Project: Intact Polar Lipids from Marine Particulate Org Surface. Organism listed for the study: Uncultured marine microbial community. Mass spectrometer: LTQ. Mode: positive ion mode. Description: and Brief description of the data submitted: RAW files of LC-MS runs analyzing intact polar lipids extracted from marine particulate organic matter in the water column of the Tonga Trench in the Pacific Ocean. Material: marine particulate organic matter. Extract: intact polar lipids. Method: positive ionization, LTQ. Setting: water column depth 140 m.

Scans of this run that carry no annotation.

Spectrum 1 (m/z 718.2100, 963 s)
m/z | 699.4885 | 700.3823 | 556.4851 | 538.6573 | 698.7068 | 537.6021 | 566.1283 | 524.9166 | 578.8311 | 565.1614 | 674.2915 | 285.2037 | 656.5484 | 675.5983
rel. int. | 1.00 | 0.53 | 0.37 | 0.34 | 0.22 | 0.21 | 0.16 | 0.15 | 0.15 | 0.14 | 0.12 | 0.11 | 0.10 | 0.09

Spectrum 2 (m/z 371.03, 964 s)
m/z | 329.0352 | 195.0245 | 311.0131 | 353.0933 | 295.0086 | 116.9307 | 286.8693 | 268.9046
rel. int. | 1.00 | 0.27 | 0.22 | 0.13 | 0.08 | 0.04 | 0.03 | 0.02

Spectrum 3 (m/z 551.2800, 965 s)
m/z | 519.2208 | 501.2289 | 475.2919 | 492.2710 | 463.2262 | 520.2256 | 536.1479 | 502.1959 | 419.2722 | 478.2496 | 476.3389 | 491.3046 | 477.2061
rel. int. | 1.00 | 0.59 | 0.31 | 0.15 | 0.07 | 0.06 | 0.04 | 0.04 | 0.03 | 0.03 | 0.03 | 0.03 | 0.02

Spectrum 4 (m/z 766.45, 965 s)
m/z | 747.5854 | 668.5587 | 604.3641 | 748.5643 | 603.3968 | 585.4874 | 586.4867 | 734.4355 | 568.5646 | 749.5543 | 584.3671 | 669.3032 | 686.4965 | 605.5115
rel. int. | 1.00 | 0.60 | 0.50 | 0.48 | 0.45 | 0.42 | 0.41 | 0.36 | 0.33 | 0.23 | 0.20 | 0.20 | 0.19 | 0.19

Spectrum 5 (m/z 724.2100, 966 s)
m/z | 693.1443 | 563.3340 | 705.4570 | 469.3094 | 706.3975 | 542.5373 | 544.5170 | 581.1454 | 549.2620 | 562.6406 | 543.5551 | 704.4480 | 535.1808 | 495.4426
rel. int. | 1.00 | 0.87 | 0.77 | 0.68 | 0.65 | 0.54 | 0.52 | 0.51 | 0.49 | 0.48 | 0.41 | 0.34 | 0.28 | 0.27

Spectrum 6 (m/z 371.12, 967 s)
m/z | 328.9676 | 194.9496 | 310.9693 | 352.9832 | 294.9371 | 268.8948 | 330.0292 | 116.9407 | 252.7800 | 314.1400 | 203.1296 | 287.0374 | 354.0026 | 237.1215
rel. int. | 1.00 | 0.40 | 0.27 | 0.24 | 0.13 | 0.10 | 0.07 | 0.04 | 0.03 | 0.03 | 0.03 | 0.03 | 0.03 | 0.02

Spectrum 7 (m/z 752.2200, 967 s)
m/z | 654.6124 | 570.3761 | 571.5489 | 733.5266 | 734.6397 | 572.4235 | 552.5045 | 732.7330 | 553.5544 | 554.3985 | 588.4868 | 589.4918 | 557.5615 | 693.3434
rel. int. | 1.00 | 0.99 | 0.85 | 0.63 | 0.62 | 0.47 | 0.45 | 0.33 | 0.32 | 0.30 | 0.28 | 0.26 | 0.24 | 0.24

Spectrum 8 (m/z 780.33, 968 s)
m/z | 761.1787 | 762.3763 | 599.4693 | 585.2734 | 748.5002 | 682.7700 | 586.3070 | 744.2599 | 582.3374 | 489.2864 | 743.3919 | 600.4974 | 617.1343 | 734.7452
rel. int. | 1.00 | 0.59 | 0.44 | 0.36 | 0.31 | 0.25 | 0.22 | 0.19 | 0.18 | 0.18 | 0.17 | 0.16 | 0.15 | 0.14

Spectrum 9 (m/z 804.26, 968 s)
m/z | 785.1052 | 609.1656 | 515.3672 | 786.5099 | 787.3186 | 606.3524 | 785.8154 | 531.2758 | 640.6535 | 768.3096 | 743.2144 | 771.2495 | 663.6230 | 610.2766
rel. int. | 1.00 | 0.48 | 0.45 | 0.38 | 0.33 | 0.31 | 0.30 | 0.28 | 0.20 | 0.20 | 0.19 | 0.17 | 0.15 | 0.15

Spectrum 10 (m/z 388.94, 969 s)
m/z | 370.8500 | 372.1886 | 283.1320 | 195.0364 | 346.3400 | 374.2547 | 330.3463 | 357.4174 | 345.0719 | 339.1927 | 352.1598 | 296.8893 | 373.2093 | 290.9103
rel. int. | 1.00 | 0.13 | 0.09 | 0.08 | 0.06 | 0.05 | 0.04 | 0.04 | 0.03 | 0.03 | 0.03 | 0.03 | 0.03 | 0.03

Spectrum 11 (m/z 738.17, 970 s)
m/z | 719.4182 | 556.4645 | 640.6020 | 557.5038 | 720.4528 | 539.4909 | 718.4616 | 538.5358 | 574.4429 | 639.6210 | 597.7333 | 573.5342 | 575.5093 | 694.4498
rel. int. | 1.00 | 0.72 | 0.62 | 0.46 | 0.39 | 0.32 | 0.31 | 0.28 | 0.27 | 0.20 | 0.18 | 0.16 | 0.16 | 0.15

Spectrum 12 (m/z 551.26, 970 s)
m/z | 519.2377 | 501.1852 | 475.2100 | 492.2375 | 463.2577 | 520.2438 | 478.2259 | 502.2134 | 419.2303 | 536.3787 | 491.2012
rel. int. | 1.00 | 0.58 | 0.34 | 0.15 | 0.07 | 0.06 | 0.04 | 0.04 | 0.03 | 0.03 | 0.02

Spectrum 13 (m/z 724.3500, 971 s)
m/z | 693.1828 | 469.1863 | 563.0313 | 581.2632 | 549.1791 | 706.4456 | 705.6019 | 543.6342 | 495.3389 | 626.4620 | 505.2625 | 470.3830 | 531.2338 | 522.2786
rel. int. | 1.00 | 0.73 | 0.70 | 0.51 | 0.47 | 0.45 | 0.45 | 0.45 | 0.42 | 0.42 | 0.36 | 0.27 | 0.27 | 0.26

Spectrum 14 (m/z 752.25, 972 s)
m/z | 572.5717 | 734.3069 | 733.3340 | 554.4451 | 571.5706 | 570.4407 | 732.4689 | 654.4600 | 552.5615 | 720.4200 | 589.6069 | 590.4592 | 469.2431 | 588.3738
rel. int. | 1.00 | 0.96 | 0.73 | 0.48 | 0.47 | 0.46 | 0.41 | 0.38 | 0.27 | 0.24 | 0.24 | 0.24 | 0.20 | 0.19

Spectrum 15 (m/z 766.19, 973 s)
m/z | 747.3530 | 748.4814 | 668.6112 | 584.5429 | 734.2441 | 603.4229 | 733.1501 | 746.3705 | 705.3546 | 730.5649 | 585.8586 | 623.9091 | 602.4495 | 625.4017
rel. int. | 1.00 | 0.69 | 0.58 | 0.56 | 0.54 | 0.44 | 0.42 | 0.38 | 0.32 | 0.30 | 0.28 | 0.26 | 0.23 | 0.22

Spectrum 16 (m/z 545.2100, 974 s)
m/z | 499.2303 | 500.1867 | 517.2485 | 473.2174 | 485.1819 | 518.2610 | 486.2722 | 474.2690 | 501.2872 | 490.2296 | 502.2119 | 458.3585 | 483.3015 | 484.3316
rel. int. | 1.00 | 0.73 | 0.29 | 0.25 | 0.22 | 0.15 | 0.15 | 0.11 | 0.08 | 0.08 | 0.07 | 0.04 | 0.04 | 0.03

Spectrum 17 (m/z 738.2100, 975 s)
m/z | 556.3283 | 640.6495 | 719.5735 | 557.5034 | 718.5725 | 639.6842 | 574.4260 | 538.5976 | 720.6001 | 694.8004 | 638.5604 | 558.4910 | 575.4005 | 539.5203
rel. int. | 1.00 | 0.64 | 0.60 | 0.48 | 0.47 | 0.39 | 0.33 | 0.32 | 0.30 | 0.25 | 0.23 | 0.20 | 0.19 | 0.16

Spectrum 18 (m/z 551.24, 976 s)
m/z | 519.1844 | 501.2265 | 475.2836 | 492.2743 | 463.2410 | 536.2103 | 491.2729 | 520.2361 | 502.3292 | 419.2953 | 478.1539 | 420.3083
rel. int. | 1.00 | 0.68 | 0.36 | 0.20 | 0.10 | 0.04 | 0.04 | 0.04 | 0.04 | 0.03 | 0.03 | 0.02

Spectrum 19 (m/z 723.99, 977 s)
m/z | 542.4703 | 693.2645 | 469.3223 | 563.0640 | 704.5381 | 581.2739 | 705.5114 | 526.1595 | 524.4950 | 505.2703 | 560.5503 | 495.4307 | 468.2922 | 486.2686
rel. int. | 1.00 | 0.98 | 0.98 | 0.97 | 0.79 | 0.72 | 0.62 | 0.53 | 0.46 | 0.42 | 0.40 | 0.37 | 0.37 | 0.35

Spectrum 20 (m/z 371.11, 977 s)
m/z | 328.9372 | 195.0330 | 352.9746 | 311.0499 | 294.9367 | 268.8807 | 329.9731 | 116.8588 | 353.9956 | 314.2220 | 203.0733 | 286.9403 | 252.7875 | 237.0244
rel. int. | 1.00 | 0.41 | 0.26 | 0.25 | 0.13 | 0.08 | 0.04 | 0.04 | 0.03 | 0.03 | 0.03 | 0.03 | 0.03 | 0.03

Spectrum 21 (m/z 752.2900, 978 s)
m/z | 734.5270 | 572.5511 | 654.5787 | 733.6115 | 571.5135 | 554.3716 | 732.6940 | 570.4359 | 655.6185 | 558.0074 | 469.3027 | 547.3345 | 610.5769 | 719.3015
rel. int. | 1.00 | 0.98 | 0.73 | 0.64 | 0.60 | 0.50 | 0.40 | 0.40 | 0.29 | 0.27 | 0.27 | 0.25 | 0.23 | 0.23

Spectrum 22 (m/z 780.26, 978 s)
m/z | 761.3879 | 599.5416 | 762.3156 | 585.2471 | 617.4691 | 600.5707 | 748.2056 | 760.7150 | 638.4022 | 682.4233 | 582.5076 | 748.9504 | 747.0870 | 584.5892
rel. int. | 1.00 | 0.56 | 0.49 | 0.43 | 0.26 | 0.23 | 0.20 | 0.20 | 0.19 | 0.16 | 0.13 | 0.12 | 0.12 | 0.11

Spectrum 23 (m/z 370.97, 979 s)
m/z | 329.0074 | 194.9397 | 310.9966 | 352.9660 | 295.0389 | 268.9921 | 237.0892 | 116.8360
rel. int. | 1.00 | 0.24 | 0.20 | 0.14 | 0.07 | 0.06 | 0.02 | 0.02

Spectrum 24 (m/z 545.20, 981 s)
m/z | 499.2092 | 500.1954 | 517.2087 | 473.1940 | 485.2298 | 501.2172 | 518.2350 | 486.2232 | 490.2652 | 474.3177 | 457.2297 | 489.2131 | 458.2836 | 502.1984
rel. int. | 1.00 | 0.49 | 0.29 | 0.26 | 0.24 | 0.12 | 0.10 | 0.09 | 0.07 | 0.06 | 0.05 | 0.04 | 0.04 | 0.03

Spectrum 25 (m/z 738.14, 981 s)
m/z | 556.4892 | 718.5361 | 719.4794 | 640.6158 | 538.3758 | 574.4395 | 557.4089 | 720.4999 | 638.5167 | 539.4724 | 639.4677 | 658.7447 | 706.3383 | 641.5838
rel. int. | 1.00 | 0.61 | 0.59 | 0.57 | 0.51 | 0.46 | 0.43 | 0.34 | 0.33 | 0.25 | 0.17 | 0.17 | 0.15 | 0.14

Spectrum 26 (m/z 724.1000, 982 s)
m/z | 563.2197 | 469.3198 | 693.3845 | 706.3674 | 581.1563 | 524.5202 | 705.4391 | 542.3719 | 526.4238 | 544.4788 | 692.5112 | 505.2836 | 468.5310 | 704.4485
rel. int. | 1.00 | 0.80 | 0.79 | 0.57 | 0.46 | 0.45 | 0.41 | 0.40 | 0.34 | 0.33 | 0.29 | 0.29 | 0.29 | 0.28

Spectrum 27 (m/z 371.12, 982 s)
m/z | 328.9452 | 194.9716 | 352.9717 | 310.9496 | 294.9196 | 268.9229 | 329.9308 | 116.8541 | 237.0455 | 314.1016 | 354.0598 | 203.0684 | 252.9199 | 286.8982
rel. int. | 1.00 | 0.38 | 0.26 | 0.24 | 0.11 | 0.08 | 0.07 | 0.03 | 0.03 | 0.03 | 0.03 | 0.03 | 0.03 | 0.02

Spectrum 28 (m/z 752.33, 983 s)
m/z | 572.4539 | 733.4021 | 734.4486 | 554.5209 | 590.5408 | 654.5306 | 571.4686 | 693.1862 | 732.7286 | 469.2972 | 735.4019 | 570.5363 | 558.0699 | 653.8024
rel. int. | 1.00 | 0.89 | 0.70 | 0.52 | 0.43 | 0.40 | 0.37 | 0.36 | 0.32 | 0.32 | 0.28 | 0.25 | 0.23 | 0.21

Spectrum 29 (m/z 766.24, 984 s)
m/z | 747.5622 | 624.4306 | 748.4976 | 623.4225 | 668.2253 | 603.4563 | 734.4697 | 625.4466 | 604.5267 | 602.7687 | 584.5844 | 705.3976 | 733.4111 | 746.6471
rel. int. | 1.00 | 0.77 | 0.77 | 0.70 | 0.56 | 0.51 | 0.50 | 0.49 | 0.39 | 0.39 | 0.38 | 0.37 | 0.36 | 0.30

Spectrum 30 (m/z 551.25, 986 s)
m/z | 519.2055 | 501.2371 | 475.2376 | 492.2620 | 502.2748 | 520.2442 | 478.3028 | 463.2157 | 536.2090 | 491.3170 | 419.3221 | 477.3606 | 504.2736 | 405.3186
rel. int. | 1.00 | 0.66 | 0.34 | 0.18 | 0.07 | 0.07 | 0.06 | 0.05 | 0.05 | 0.05 | 0.03 | 0.03 | 0.02 | 0.02

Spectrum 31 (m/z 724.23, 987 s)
m/z | 469.3076 | 693.3228 | 544.4511 | 581.3632 | 562.7794 | 705.5684 | 706.4479 | 526.4176 | 563.3907 | 543.4318 | 542.4894 | 549.2539 | 470.3566 | 495.2840
rel. int. | 1.00 | 0.90 | 0.68 | 0.68 | 0.57 | 0.56 | 0.54 | 0.50 | 0.47 | 0.44 | 0.41 | 0.37 | 0.32 | 0.30

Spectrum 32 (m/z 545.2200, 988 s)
m/z | 499.2101 | 500.2033 | 517.2558 | 473.2139 | 485.2292 | 518.2102 | 486.1992 | 501.2429 | 474.3170 | 490.2809 | 489.2105 | 458.2205 | 472.4849 | 502.3117
rel. int. | 1.00 | 0.79 | 0.30 | 0.28 | 0.22 | 0.18 | 0.18 | 0.13 | 0.10 | 0.07 | 0.05 | 0.05 | 0.04 | 0.04

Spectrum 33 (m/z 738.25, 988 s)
m/z | 640.4719 | 719.4445 | 720.4266 | 557.4065 | 718.7599 | 556.4319 | 658.5049 | 539.9631 | 641.5583 | 558.4838 | 693.3074 | 639.5493 | 538.6263 | 705.3234
rel. int. | 1.00 | 0.98 | 0.72 | 0.43 | 0.43 | 0.39 | 0.32 | 0.29 | 0.27 | 0.24 | 0.18 | 0.17 | 0.17 | 0.17

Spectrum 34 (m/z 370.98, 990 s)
m/z | 329.0452 | 194.9475 | 310.9643 | 353.1034 | 295.0293 | 268.9612 | 237.0912 | 116.9375
rel. int. | 1.00 | 0.27 | 0.19 | 0.15 | 0.08 | 0.06 | 0.03 | 0.03

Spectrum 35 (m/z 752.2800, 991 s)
m/z | 733.4699 | 734.3741 | 570.4490 | 654.4024 | 588.3475 | 732.6221 | 571.4860 | 653.5087 | 572.6266 | 691.4658 | 672.4654 | 655.4830 | 720.6524 | 591.1390
rel. int. | 1.00 | 0.72 | 0.66 | 0.57 | 0.43 | 0.39 | 0.36 | 0.35 | 0.33 | 0.33 | 0.32 | 0.29 | 0.28 | 0.28

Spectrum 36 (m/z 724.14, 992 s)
m/z | 469.1286 | 542.3514 | 705.3834 | 543.4846 | 563.1646 | 706.4328 | 693.3287 | 626.5950 | 526.4108 | 704.4343 | 561.4724 | 692.5493 | 544.4263 | 581.3163
rel. int. | 1.00 | 0.78 | 0.67 | 0.67 | 0.63 | 0.45 | 0.41 | 0.40 | 0.40 | 0.38 | 0.37 | 0.35 | 0.35 | 0.34

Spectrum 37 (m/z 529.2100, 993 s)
m/z | 403.1770 | 291.2089 | 335.1230 | 247.1135 | 485.1122 | 315.1912 | 209.0342 | 501.3622 | 177.0887 | 441.1472 | 191.0899 | 500.4818 | 317.1131 | 220.9754
rel. int. | 1.00 | 0.53 | 0.46 | 0.20 | 0.17 | 0.15 | 0.13 | 0.11 | 0.09 | 0.09 | 0.09 | 0.08 | 0.07 | 0.06

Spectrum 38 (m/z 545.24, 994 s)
m/z | 499.2054 | 500.2228 | 485.1251 | 473.2433 | 517.3417 | 518.2386 | 486.2838 | 501.2185 | 474.1921 | 490.1947 | 458.2413 | 502.3137 | 483.2478 | 516.7063
rel. int. | 1.00 | 0.72 | 0.28 | 0.28 | 0.27 | 0.16 | 0.15 | 0.12 | 0.11 | 0.06 | 0.06 | 0.05 | 0.05 | 0.05

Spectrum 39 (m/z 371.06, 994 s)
m/z | 328.9570 | 195.0572 | 353.0170 | 310.9855 | 294.9316 | 268.9256 | 314.1928 | 116.9607 | 203.0099 | 252.8035 | 237.0706 | 329.9780 | 286.9507
rel. int. | 1.00 | 0.40 | 0.25 | 0.24 | 0.13 | 0.08 | 0.04 | 0.04 | 0.03 | 0.03 | 0.03 | 0.03 | 0.02

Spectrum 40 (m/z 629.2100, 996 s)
m/z | 601.2500 | 568.2069 | 602.3329 | 569.2221 | 600.4738 | 525.2949 | 585.1852 | 552.3245 | 597.3348 | 524.5516 | 567.2432 | 586.3257
rel. int. | 1.00 | 0.36 | 0.22 | 0.16 | 0.08 | 0.05 | 0.04 | 0.03 | 0.03 | 0.03 | 0.02 | 0.02

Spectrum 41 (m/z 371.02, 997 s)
m/z | 329.0411 | 195.0184 | 310.9885 | 353.0163 | 294.9553 | 268.8854 | 252.8524 | 237.1034 | 286.9552
rel. int. | 1.00 | 0.25 | 0.19 | 0.15 | 0.05 | 0.05 | 0.03 | 0.03 | 0.03

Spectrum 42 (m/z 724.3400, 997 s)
m/z | 544.4507 | 706.4081 | 469.3603 | 526.5414 | 705.2286 | 543.3874 | 562.3915 | 693.2902 | 581.0994 | 563.1536 | 561.3450 | 626.6266 | 692.4411 | 691.2576
rel. int. | 1.00 | 0.82 | 0.30 | 0.29 | 0.28 | 0.25 | 0.22 | 0.18 | 0.14 | 0.12 | 0.12 | 0.11 | 0.11 | 0.10

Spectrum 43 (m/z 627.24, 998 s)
m/z | 567.2457 | 566.1518 | 599.2344 | 568.3207 | 600.3777 | 522.1674 | 543.2516 | 594.2188 | 610.4382 | 524.9624 | 496.3818 | 523.8691 | 523.2498 | 511.3490
rel. int. | 1.00 | 0.67 | 0.52 | 0.31 | 0.20 | 0.11 | 0.11 | 0.10 | 0.07 | 0.06 | 0.05 | 0.05 | 0.05 | 0.04

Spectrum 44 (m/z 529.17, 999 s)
m/z | 403.2104 | 291.2350 | 335.1416 | 315.1747 | 177.0960 | 247.2204 | 485.2685 | 209.1398 | 441.2354 | 317.2227 | 359.1089 | 501.2936 | 279.0892 | 165.0682
rel. int. | 1.00 | 0.49 | 0.46 | 0.14 | 0.14 | 0.13 | 0.12 | 0.11 | 0.11 | 0.10 | 0.10 | 0.09 | 0.08 | 0.06

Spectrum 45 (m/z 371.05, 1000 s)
m/z | 328.9918 | 195.0360 | 311.0024 | 352.9633 | 295.0149 | 268.8868 | 314.1601 | 116.8998 | 252.8736 | 202.9860 | 330.0488 | 287.0028 | 237.0810 | 161.0171
rel. int. | 1.00 | 0.39 | 0.26 | 0.25 | 0.13 | 0.08 | 0.04 | 0.04 | 0.03 | 0.03 | 0.03 | 0.02 | 0.02 | 0.02

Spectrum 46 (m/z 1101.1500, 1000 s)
m/z | 905.2648 | 907.3656 | 906.2959 | 627.1887 | 629.2861 | 628.2709 | 1082.4126 | 1081.4832 | 1083.3452 | 1068.2338 | 1067.3638 | 961.1699 | 1069.3922 | 960.4520
rel. int. | 1.00 | 0.97 | 0.69 | 0.24 | 0.19 | 0.09 | 0.07 | 0.06 | 0.06 | 0.04 | 0.04 | 0.03 | 0.03 | 0.03

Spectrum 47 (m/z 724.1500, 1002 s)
m/z | 705.4942 | 526.4295 | 543.4784 | 544.4835 | 542.5475 | 704.8157 | 469.1976 | 688.0568 | 706.4235 | 495.2181 | 625.8825 | 563.2713 | 693.1198 | 470.3246
rel. int. | 1.00 | 0.72 | 0.63 | 0.57 | 0.52 | 0.51 | 0.50 | 0.43 | 0.42 | 0.39 | 0.39 | 0.35 | 0.33 | 0.31

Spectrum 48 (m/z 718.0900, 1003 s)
m/z | 699.4169 | 700.3919 | 698.6345 | 577.5774 | 556.4288 | 575.4597 | 538.3104 | 525.0588 | 554.4001 | 685.9996 | 657.4012 | 576.4737 | 685.1937 | 701.2505
rel. int. | 1.00 | 0.81 | 0.57 | 0.50 | 0.44 | 0.38 | 0.30 | 0.28 | 0.26 | 0.25 | 0.25 | 0.22 | 0.22 | 0.21

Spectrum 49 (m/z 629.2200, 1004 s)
m/z | 601.2471 | 602.2062 | 568.1716 | 569.1381 | 525.2443 | 585.2670 | 526.2903 | 567.1819 | 611.2249
rel. int. | 1.00 | 0.43 | 0.14 | 0.07 | 0.07 | 0.04 | 0.03 | 0.02 | 0.02

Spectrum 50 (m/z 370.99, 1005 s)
m/z | 329.0377 | 195.0007 | 310.9174 | 352.9894 | 294.9458 | 268.9206 | 237.0669 | 203.0961 | 116.8399 | 287.0314
rel. int. | 1.00 | 0.25 | 0.22 | 0.14 | 0.08 | 0.05 | 0.03 | 0.03 | 0.02 | 0.02

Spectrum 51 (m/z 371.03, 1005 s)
m/z | 328.9418 | 194.9881 | 352.9961 | 310.9455 | 295.0103 | 268.9087 | 330.0142 | 314.1978 | 116.9503 | 252.8396 | 286.9759 | 203.0809 | 354.0069 | 237.0095
rel. int. | 1.00 | 0.38 | 0.28 | 0.26 | 0.13 | 0.09 | 0.05 | 0.05 | 0.04 | 0.04 | 0.03 | 0.03 | 0.02 | 0.02

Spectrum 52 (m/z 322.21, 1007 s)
m/z | 209.1230 | 226.1060 | 210.1538 | 208.2657 | 114.0158 | 113.0633 | 95.9796
rel. int. | 1.00 | 0.17 | 0.13 | 0.10 | 0.08 | 0.05 | 0.03

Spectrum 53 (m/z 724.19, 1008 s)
m/z | 469.3707 | 706.4319 | 705.0195 | 542.3424 | 544.3828 | 526.5632 | 626.3224 | 581.2935 | 495.3057 | 625.2458 | 627.5038 | 543.5427 | 562.7269 | 664.9138
rel. int. | 1.00 | 0.61 | 0.57 | 0.49 | 0.41 | 0.36 | 0.34 | 0.34 | 0.30 | 0.25 | 0.23 | 0.23 | 0.21 | 0.21

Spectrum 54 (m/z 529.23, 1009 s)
m/z | 403.2365 | 501.1693 | 291.2814 | 335.2003 | 485.2107 | 247.1252 | 486.2148 | 315.1199 | 500.2591 | 514.4099 | 441.2316 | 177.1237 | 359.0878 | 317.1990
rel. int. | 1.00 | 0.50 | 0.46 | 0.37 | 0.26 | 0.23 | 0.19 | 0.14 | 0.13 | 0.11 | 0.10 | 0.09 | 0.09 | 0.09

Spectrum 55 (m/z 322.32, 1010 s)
m/z | 209.1428 | 226.1641 | 114.0508 | 210.1366 | 208.0950 | 113.0610 | 304.1735 | 96.0448 | 227.1404
rel. int. | 1.00 | 0.22 | 0.11 | 0.11 | 0.09 | 0.06 | 0.04 | 0.03 | 0.03

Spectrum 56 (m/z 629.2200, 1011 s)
m/z | 601.2786 | 569.3292 | 568.2047 | 602.3740 | 585.1562 | 525.9219 | 496.0245 | 553.1889 | 570.3437 | 611.4539
rel. int. | 1.00 | 0.26 | 0.24 | 0.22 | 0.07 | 0.05 | 0.05 | 0.04 | 0.04 | 0.02

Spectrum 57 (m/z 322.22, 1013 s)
m/z | 209.1522 | 226.1404 | 208.2248 | 114.0253 | 210.2091 | 113.0479 | 96.0534 | 227.1812
rel. int. | 1.00 | 0.17 | 0.11 | 0.10 | 0.10 | 0.05 | 0.03 | 0.02

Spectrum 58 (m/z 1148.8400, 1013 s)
m/z | 954.3241 | 1116.2902 | 953.3049 | 1115.2917 | 955.3452 | 922.3953 | 921.4701 | 1117.2860 | 1130.7102 | 1129.9758 | 923.3782 | 1131.4354 | 1113.3824 | 911.2883
rel. int. | 1.00 | 0.45 | 0.43 | 0.22 | 0.18 | 0.14 | 0.08 | 0.08 | 0.05 | 0.04 | 0.03 | 0.03 | 0.03 | 0.02

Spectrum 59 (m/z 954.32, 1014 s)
m/z | 675.1682 | 676.1773 | 626.1683 | 644.1928 | 625.1260 | 575.1568 | 643.1198 | 922.3988 | 576.2162 | 627.1241 | 677.0971 | 921.2638 | 645.3630 | 926.5161
rel. int. | 1.00 | 0.91 | 0.46 | 0.41 | 0.40 | 0.38 | 0.34 | 0.23 | 0.17 | 0.13 | 0.11 | 0.10 | 0.08 | 0.08

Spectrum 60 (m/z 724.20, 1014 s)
m/z | 469.3366 | 705.3991 | 626.5549 | 495.3972 | 704.4248 | 706.4579 | 543.5740 | 542.4557 | 524.4442 | 693.2131 | 470.2784 | 679.5114 | 486.3290 | 544.2188
rel. int. | 1.00 | 0.81 | 0.50 | 0.50 | 0.46 | 0.42 | 0.39 | 0.39 | 0.34 | 0.34 | 0.33 | 0.31 | 0.29 | 0.27

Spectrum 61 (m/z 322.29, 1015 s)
m/z | 209.0811 | 226.1228 | 210.1344 | 114.0783 | 208.1028 | 113.0081 | 227.2589 | 95.9673 | 304.2603
rel. int. | 1.00 | 0.23 | 0.15 | 0.12 | 0.10 | 0.04 | 0.04 | 0.03 | 0.02

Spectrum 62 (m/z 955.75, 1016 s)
m/z | 627.0936 | 923.3543 | 645.1740 | 922.3754 | 677.1509 | 676.1843 | 555.1721 | 628.1734 | 577.2241 | 644.3370 | 646.1886 | 678.1995 | 675.2161 | 556.2509
rel. int. | 1.00 | 0.63 | 0.46 | 0.36 | 0.36 | 0.19 | 0.18 | 0.16 | 0.11 | 0.09 | 0.08 | 0.07 | 0.06 | 0.05

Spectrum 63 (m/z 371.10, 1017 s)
m/z | 328.9424 | 194.9744 | 353.0091 | 310.9771 | 294.9801 | 268.9920 | 116.9242 | 314.1230 | 203.0152 | 252.8504 | 286.9807 | 160.8728 | 237.1024
rel. int. | 1.00 | 0.40 | 0.27 | 0.27 | 0.14 | 0.09 | 0.04 | 0.03 | 0.03 | 0.03 | 0.02 | 0.02 | 0.02

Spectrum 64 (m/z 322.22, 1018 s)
m/z | 209.1110 | 226.0999 | 113.9818 | 210.0880 | 112.9849 | 96.0432
rel. int. | 1.00 | 0.17 | 0.10 | 0.08 | 0.05 | 0.03

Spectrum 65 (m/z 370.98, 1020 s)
m/z | 328.9496 | 195.0099 | 311.0417 | 353.0766 | 294.9556 | 268.9081 | 237.0602 | 116.9129 | 203.1024
rel. int. | 1.00 | 0.25 | 0.20 | 0.14 | 0.07 | 0.05 | 0.03 | 0.02 | 0.02

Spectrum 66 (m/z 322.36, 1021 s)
m/z | 209.1179 | 226.1380 | 210.1138 | 208.2417 | 114.0165 | 113.0270 | 227.2188 | 95.9594 | 304.2458
rel. int. | 1.00 | 0.22 | 0.14 | 0.12 | 0.11 | 0.05 | 0.03 | 0.03 | 0.03

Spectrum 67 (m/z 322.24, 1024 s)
m/z | 209.1256 | 226.1177 | 210.2170 | 114.0755 | 208.0904 | 113.0288 | 96.0612 | 227.2076
rel. int. | 1.00 | 0.18 | 0.11 | 0.10 | 0.07 | 0.05 | 0.03 | 0.02

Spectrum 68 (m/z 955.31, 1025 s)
m/z | 627.0866 | 645.2804 | 675.1912 | 677.2174 | 922.3264 | 555.2026 | 676.2544 | 644.4000 | 577.2389 | 643.1085 | 625.1513 | 921.4655 | 575.2300 | 935.5352
rel. int. | 1.00 | 0.45 | 0.41 | 0.37 | 0.24 | 0.24 | 0.21 | 0.15 | 0.14 | 0.14 | 0.10 | 0.08 | 0.06 | 0.06

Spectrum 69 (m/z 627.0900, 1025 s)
m/z | 555.1437 | 609.1764 | 595.0850 | 551.1711 | 608.3351 | 567.0944
rel. int. | 1.00 | 0.29 | 0.13 | 0.08 | 0.07 | 0.04

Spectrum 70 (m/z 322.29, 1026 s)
m/z | 209.1109 | 226.1133 | 210.0816 | 113.9958 | 113.0298 | 95.9938 | 304.2735 | 227.1781
rel. int. | 1.00 | 0.22 | 0.14 | 0.13 | 0.05 | 0.04 | 0.03 | 0.03

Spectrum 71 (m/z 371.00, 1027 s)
m/z | 328.9421 | 194.9541 | 311.0306 | 353.0388 | 295.0621 | 268.8539 | 237.0450 | 116.9970
rel. int. | 1.00 | 0.27 | 0.22 | 0.15 | 0.08 | 0.05 | 0.03 | 0.02

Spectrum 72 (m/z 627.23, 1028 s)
m/z | 599.2278 | 567.2589 | 566.1372 | 568.2414 | 600.2403 | 523.3156 | 595.3731 | 522.6823 | 539.2764 | 549.9667 | 495.2710
rel. int. | 1.00 | 0.95 | 0.27 | 0.19 | 0.12 | 0.11 | 0.06 | 0.03 | 0.03 | 0.03 | 0.02

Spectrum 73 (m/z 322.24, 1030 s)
m/z | 209.1443 | 226.1366 | 210.1853 | 208.2645 | 113.9801 | 113.0731 | 96.0759
rel. int. | 1.00 | 0.17 | 0.10 | 0.09 | 0.09 | 0.05 | 0.03

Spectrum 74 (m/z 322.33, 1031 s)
m/z | 209.1087 | 226.1311 | 210.1269 | 113.9726 | 113.0225 | 96.0635 | 304.2480 | 227.1282
rel. int. | 1.00 | 0.23 | 0.15 | 0.13 | 0.04 | 0.04 | 0.03 | 0.03

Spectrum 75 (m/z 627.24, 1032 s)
m/z | 599.1649 | 600.3315 | 567.1120 | 566.0306 | 568.2107 | 523.1785 | 595.0099 | 524.2589 | 556.5381 | 584.1185 | 583.3235 | 598.1035 | 554.0875
rel. int. | 1.00 | 0.42 | 0.41 | 0.15 | 0.13 | 0.08 | 0.06 | 0.04 | 0.03 | 0.03 | 0.02 | 0.02 | 0.02

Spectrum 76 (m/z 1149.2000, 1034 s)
m/z | 955.3446 | 1117.3523 | 923.5106 | 954.6725 | 1116.3264 | 1129.4429
rel. int. | 1.00 | 0.40 | 0.20 | 0.08 | 0.05 | 0.02

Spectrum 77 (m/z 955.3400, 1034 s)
m/z | 627.1434 | 677.0920 | 645.0756 | 577.1799 | 555.1898 | 923.4006 | 927.5029 | 545.2416 | 675.5787 | 609.0706 | 576.1808
rel. int. | 1.00 | 0.54 | 0.53 | 0.24 | 0.20 | 0.10 | 0.04 | 0.03 | 0.03 | 0.03 | 0.03

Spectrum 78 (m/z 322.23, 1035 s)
m/z | 209.1323 | 226.1101 | 113.9808 | 210.1898 | 113.0288 | 96.0327 | 227.0913
rel. int. | 1.00 | 0.16 | 0.10 | 0.09 | 0.05 | 0.03 | 0.02

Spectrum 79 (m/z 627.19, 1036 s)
m/z | 599.1892 | 600.2004 | 567.2129 | 523.3223 | 568.2153 | 566.2811 | 583.2620 | 584.2352 | 524.2068
rel. int. | 1.00 | 0.36 | 0.17 | 0.09 | 0.09 | 0.06 | 0.05 | 0.03 | 0.02

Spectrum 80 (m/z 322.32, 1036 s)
m/z | 209.0845 | 226.1463 | 210.0842 | 114.0214 | 112.9864 | 95.9653 | 227.2060 | 304.2421
rel. int. | 1.00 | 0.22 | 0.16 | 0.12 | 0.05 | 0.04 | 0.03 | 0.02

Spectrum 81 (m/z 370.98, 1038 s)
m/z | 328.9484 | 195.0282 | 310.9677 | 353.0374 | 294.9602 | 268.8771 | 329.9653 | 116.8456 | 314.1459 | 203.0098 | 286.9552 | 252.8036 | 237.0939 | 354.0790
rel. int. | 1.00 | 0.36 | 0.24 | 0.21 | 0.12 | 0.07 | 0.04 | 0.04 | 0.03 | 0.03 | 0.03 | 0.02 | 0.02 | 0.02

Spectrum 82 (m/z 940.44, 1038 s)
m/z | 629.1844 | 630.2090 | 631.3052 | 661.2119 | 662.1477 | 556.1475 | 557.2119 | 660.4467
rel. int. | 1.00 | 0.50 | 0.15 | 0.10 | 0.04 | 0.03 | 0.03 | 0.02

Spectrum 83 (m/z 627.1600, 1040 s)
m/z | 599.1886 | 566.1474 | 567.3075 | 600.1487 | 594.1790 | 568.2296 | 523.1755 | 524.2022 | 583.1749 | 577.1143 | 538.4905 | 521.5760 | 565.1871 | 584.4554
rel. int. | 1.00 | 0.50 | 0.37 | 0.23 | 0.10 | 0.07 | 0.05 | 0.05 | 0.05 | 0.04 | 0.04 | 0.04 | 0.03 | 0.03

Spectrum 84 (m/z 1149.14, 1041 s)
m/z | 955.3365 | 1117.3022 | 923.3994 | 1116.3264 | 1130.5449 | 1088.1057 | 869.7529 | 953.3839 | 1129.6091 | 871.2340
rel. int. | 1.00 | 0.27 | 0.16 | 0.05 | 0.03 | 0.03 | 0.02 | 0.02 | 0.02 | 0.02

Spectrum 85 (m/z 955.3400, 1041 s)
m/z | 627.1030 | 645.1602 | 677.1888 | 676.3815 | 577.2126 | 555.2816 | 576.2927 | 644.3456 | 675.2350 | 923.4562 | 626.1747 | 922.3577 | 575.1468 | 643.1591
rel. int. | 1.00 | 0.55 | 0.50 | 0.24 | 0.21 | 0.16 | 0.12 | 0.10 | 0.09 | 0.09 | 0.09 | 0.08 | 0.05 | 0.04

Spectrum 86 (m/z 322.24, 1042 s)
m/z | 209.1256 | 226.1537 | 210.1334 | 208.2530 | 114.0324 | 113.0118 | 95.9452 | 304.1621 | 227.2271
rel. int. | 1.00 | 0.22 | 0.15 | 0.13 | 0.12 | 0.05 | 0.04 | 0.03 | 0.02

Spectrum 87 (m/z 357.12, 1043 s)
m/z | 267.9349 | 296.9530 | 340.2911 | 224.1757 | 338.3113 | 278.8127 | 339.1371 | 266.9687 | 206.1984 | 269.0291 | 285.9054 | 140.1390 | 270.0693 | 298.1035
rel. int. | 1.00 | 0.80 | 0.79 | 0.49 | 0.48 | 0.43 | 0.42 | 0.37 | 0.33 | 0.13 | 0.13 | 0.13 | 0.12 | 0.12

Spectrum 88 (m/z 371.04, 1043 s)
m/z | 328.9603 | 194.9781 | 310.9641 | 353.0013 | 294.9946 | 268.9498 | 330.0307 | 116.8958 | 252.8319 | 286.9623 | 314.1870 | 203.0692 | 237.0787 | 354.0145
rel. int. | 1.00 | 0.37 | 0.27 | 0.22 | 0.12 | 0.08 | 0.04 | 0.03 | 0.03 | 0.03 | 0.03 | 0.02 | 0.02 | 0.02

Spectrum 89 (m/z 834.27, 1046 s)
m/z | 639.1402 | 815.5449 | 734.6589 | 814.6677 | 752.6856 | 652.3933 | 816.4982 | 735.6475 | 670.4811 | 654.5438 | 623.1417 | 634.4938 | 640.1752 | 753.7050
rel. int. | 1.00 | 0.99 | 0.92 | 0.61 | 0.60 | 0.60 | 0.55 | 0.45 | 0.44 | 0.26 | 0.25 | 0.23 | 0.22 | 0.19

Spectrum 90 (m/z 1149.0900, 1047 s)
m/z | 955.5074 | 1117.2849 | 954.8079 | 923.5072 | 1116.4114 | 922.6058 | 677.1791
rel. int. | 1.00 | 0.35 | 0.24 | 0.17 | 0.07 | 0.04 | 0.02

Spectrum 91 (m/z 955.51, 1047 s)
m/z | 627.1281 | 645.1997 | 677.3114 | 577.1930 | 555.3073 | 923.4194 | 676.6401 | 609.2885 | 626.1540 | 927.6699
rel. int. | 1.00 | 0.70 | 0.61 | 0.28 | 0.15 | 0.10 | 0.10 | 0.05 | 0.03 | 0.02
